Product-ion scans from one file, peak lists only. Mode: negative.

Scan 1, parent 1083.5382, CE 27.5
75.0075[4]
85.0283[19]
89.0232[6]
95.0127[5]
99.0076[8]
101.0232[9]
113.0233[11]
161.0447[6]
221.0663[5]
1083.5383[100]

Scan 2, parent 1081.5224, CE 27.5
75.0074[6]
85.0282[13]
87.0074[6]
89.0232[3]
99.0076[8]
101.0232[5]
113.0234[8]
125.0232[5]
131.0338[4]
1081.5221[100]

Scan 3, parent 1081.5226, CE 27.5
75.0075[6]
85.0283[14]
87.0075[7]
99.0076[10]
101.0232[7]
113.0234[9]
125.0234[5]
131.0341[4]
143.0344[4]
1081.5229[100]

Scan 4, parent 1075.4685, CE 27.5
78.9578[72]
96.9684[6]
152.9949[100]
171.0054[4]
433.2358[26]
1075.4683[18]

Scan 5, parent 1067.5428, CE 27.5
75.0075[6]
85.0282[13]
87.0074[6]
89.0232[3]
99.0075[9]
101.0232[6]
113.0232[9]
125.0232[5]
143.0342[4]
1067.5424[100]

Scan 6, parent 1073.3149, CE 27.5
151.0028[8]
165.0548[5]
243.0296[7]
255.0297[18]
271.0248[44]
300.0275[80]
301.0349[35]
361.1656[38]
463.0882[100]
464.0909[6]

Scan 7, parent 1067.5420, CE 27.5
75.0075[8]
85.0282[17]
87.0075[7]
89.0232[5]
99.0075[11]
101.0232[8]
113.0233[11]
125.0233[6]
143.0339[5]
1067.5426[100]

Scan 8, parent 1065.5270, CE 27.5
75.0074[4]
85.0282[10]
87.0075[7]
99.0076[11]
101.0232[6]
113.0232[10]
125.0234[5]
131.0338[3]
143.0340[3]
1065.5269[100]

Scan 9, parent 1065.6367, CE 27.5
137.0962[5]
171.1019[21]
185.1175[5]
197.1177[28]
209.1178[100]
211.1334[6]
227.1285[15]
253.0926[17]
291.1967[28]
309.2072[81]

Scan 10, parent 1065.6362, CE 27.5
111.0803[9]
169.1226[5]
197.1176[60]
209.1177[100]
211.1333[11]
227.1284[16]
253.0924[19]
291.1968[21]
309.2070[83]
310.2104[4]

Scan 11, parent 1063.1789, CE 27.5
125.0234[71]
175.0030[23]
177.0185[57]
243.0299[27]
255.0294[21]
301.0349[42]
423.0723[21]
589.0987[20]
607.1092[49]
725.1150[100]

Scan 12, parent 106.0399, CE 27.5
64.0054[7]
64.0179[19]
65.0132[52]
65.9972[16]
79.0288[4]
106.0399[100]

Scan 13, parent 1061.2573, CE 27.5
195.0443[3]
223.0394[6]
239.0346[11]
251.0349[4]
252.0426[52]
254.0582[8]
267.0661[100]
268.0694[5]
282.0533[33]
297.0767[50]

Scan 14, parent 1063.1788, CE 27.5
125.0234[100]
137.0235[32]
175.0031[26]
177.0187[88]
243.0299[26]
301.0354[52]
305.0669[40]
423.0725[50]
427.0670[81]
725.1150[56]

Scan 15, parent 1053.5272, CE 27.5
75.0074[6]
85.0282[20]
89.0231[5]
95.0126[5]
99.0075[9]
101.0232[7]
113.0233[14]
125.0233[5]
161.0446[4]
1053.5269[100]

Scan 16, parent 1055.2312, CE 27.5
113.0235[6]
227.0346[19]
229.0503[13]
255.0299[30]
257.0455[8]
284.0328[37]
285.0404[100]
461.0728[15]
593.1514[89]
594.1547[7]

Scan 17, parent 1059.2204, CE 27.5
125.0234[92]
137.0234[16]
151.0392[14]
175.0392[24]
177.0185[100]
217.0499[13]
243.0296[46]
261.0402[23]
303.0509[24]
423.0723[32]

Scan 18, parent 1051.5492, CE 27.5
75.0075[7]
85.0282[10]
87.0075[6]
89.0231[5]
99.0076[8]
101.0233[7]
113.0234[7]
125.0235[7]
143.0340[4]
1051.5483[100]

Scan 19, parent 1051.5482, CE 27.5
73.0282[4]
75.0075[7]
85.0282[11]
87.0076[6]
97.0283[4]
99.0076[8]
101.0232[6]
113.0233[7]
125.0233[7]
1051.5477[100]

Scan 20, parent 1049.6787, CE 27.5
78.9577[16]
224.0688[9]
255.2326[100]
256.2361[4]
480.3092[92]
481.3122[4]
554.3471[3]

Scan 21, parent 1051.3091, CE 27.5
109.0283[9]
123.0442[5]
125.0234[70]
137.0234[8]
165.0549[5]
169.0135[100]
245.0819[8]
289.0720[42]
361.1658[43]
441.0830[49]

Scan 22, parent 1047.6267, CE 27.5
163.1120[5]
195.1385[6]
209.1177[100]
223.1334[5]
227.1283[13]
253.0927[19]
275.2017[8]
289.1809[11]
293.2123[92]
307.1915[9]

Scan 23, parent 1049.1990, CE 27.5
125.0233[100]
137.0235[18]
175.0393[26]
177.0184[91]
243.0296[53]
255.0295[17]
261.0404[20]
289.0719[23]
303.0509[19]
407.0771[43]

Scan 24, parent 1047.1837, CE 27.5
125.0235[94]
137.0235[35]
163.0030[31]
177.0187[96]
289.0720[79]
301.0351[62]
407.0776[67]
427.0668[100]
467.1017[28]
709.1200[72]

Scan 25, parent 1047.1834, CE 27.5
125.0234[83]
163.0028[25]
175.0029[29]
177.0186[62]
255.0298[33]
301.0354[43]
407.0774[40]
557.0710[34]
591.1136[29]
709.1199[100]

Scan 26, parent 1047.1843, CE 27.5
125.0234[100]
137.0234[26]
163.0028[32]
175.0030[34]
177.0186[56]
243.0295[32]
301.0355[60]
589.0992[38]
607.1095[71]
725.1143[52]

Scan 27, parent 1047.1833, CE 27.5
125.0235[100]
163.0029[27]
175.0029[34]
177.0186[50]
191.0345[26]
243.0299[28]
301.0351[61]
589.0989[41]
607.1102[79]
725.1146[50]

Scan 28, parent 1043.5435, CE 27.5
73.0282[4]
75.0075[5]
85.0282[14]
87.0076[6]
89.0232[3]
99.0076[10]
101.0233[6]
113.0233[10]
131.0340[3]
1043.5432[100]

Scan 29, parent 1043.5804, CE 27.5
101.0233[14]
125.0232[18]
197.1178[24]
211.1332[25]
277.2189[20]
291.1956[20]
293.2122[100]
309.2073[70]
397.1346[55]
415.1458[28]

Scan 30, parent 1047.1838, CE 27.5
125.0234[100]
137.0235[25]
161.0235[37]
163.0028[27]
177.0186[31]
301.0352[48]
305.0670[26]
423.0720[27]
427.0670[47]
725.1140[33]

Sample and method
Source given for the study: Indigofera bungeana
Mass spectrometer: Q Exactive
Title: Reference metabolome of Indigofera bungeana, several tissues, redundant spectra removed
